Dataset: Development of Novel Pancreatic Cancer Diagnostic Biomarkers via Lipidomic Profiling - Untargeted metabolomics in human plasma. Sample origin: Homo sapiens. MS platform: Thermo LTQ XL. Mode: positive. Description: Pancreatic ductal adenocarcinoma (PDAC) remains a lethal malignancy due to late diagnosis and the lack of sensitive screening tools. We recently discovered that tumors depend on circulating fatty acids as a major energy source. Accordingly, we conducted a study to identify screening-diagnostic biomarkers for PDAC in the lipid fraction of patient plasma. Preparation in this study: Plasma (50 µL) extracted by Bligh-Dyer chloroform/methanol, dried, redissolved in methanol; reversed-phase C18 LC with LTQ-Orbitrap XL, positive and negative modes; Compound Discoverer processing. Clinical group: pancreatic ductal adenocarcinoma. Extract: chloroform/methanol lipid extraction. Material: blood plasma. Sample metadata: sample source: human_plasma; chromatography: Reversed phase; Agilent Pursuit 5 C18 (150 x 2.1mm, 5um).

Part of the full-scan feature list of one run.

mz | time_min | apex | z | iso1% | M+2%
149.022 | 2.94 | 2.6e6 | - | - | -
360.251 | 2.94 | 2.4e6 | - | - | -
205.084 | 2.94 | 2.4e6 | - | - | -
365.207 | 2.94 | 1.8e6 | - | - | -
205.074 | 3.00 | 7.6e5 | - | - | -
200.200 | 3.04 | 7.1e5 | - | - | -
393.309 | 3.06 | 3.4e7 | 1 | 25 | 3
415.291 | 3.06 | 2.5e6 | - | - | -
279.231 | 3.15 | 1.6e6 | - | - | -
319.223 | 3.15 | 9.4e5 | - | - | -
288.288 | 3.20 | 1.8e6 | - | - | -
290.283 | 3.23 | 4.4e6 | 1 | 20 | -
273.205 | 3.23 | 9.3e5 | - | - | -
199.168 | 3.25 | 1.6e7 | 1 | 13 | -
287.220 | 3.25 | 1.4e7 | 1 | 17 | -
304.247 | 3.25 | 1.0e7 | 1 | 16 | -
309.202 | 3.25 | 9.5e6 | 1 | 17 | -
111.116 | 3.26 | 3.2e6 | - | - | -
247.225 | 3.33 | 1.3e6 | - | - | -
303.230 | 3.33 | 7.2e5 | - | - | -
269.207 | 3.33 | 6.1e5 | - | - | -
157.083 | 3.35 | 4.8e5 | - | - | -
195.035 | 3.36 | 4.2e5 | - | - | -
205.074 | 3.37 | 5.0e5 | - | - | -
145.016 | 3.37 | 4.3e5 | - | - | -
329.257 | 3.37 | 1.1e6 | - | - | -
260.192 | 3.38 | 5.9e5 | - | - | -
83.046 | 3.38 | 4.9e5 | - | - | -
343.223 | 3.38 | 4.7e5 | - | - | -
62.068 | 3.38 | 4.3e5 | - | - | -
468.306 | 3.46 | 2.6e6 | 1 | 23 | -
490.288 | 3.46 | 6.0e5 | - | - | -
185.116 | 3.46 | 3.4e5 | - | - | -
542.321 | 3.50 | 6.9e5 | - | - | -
323.196 | 3.50 | 1.2e6 | - | - | -
318.241 | 3.50 | 8.0e5 | - | - | -
285.241 | 3.50 | 5.4e5 | - | - | -
518.323 | 3.50 | 4.8e5 | - | - | -
301.215 | 3.52 | 2.0e6 | - | - | -
309.202 | 3.53 | 5.0e5 | - | - | -
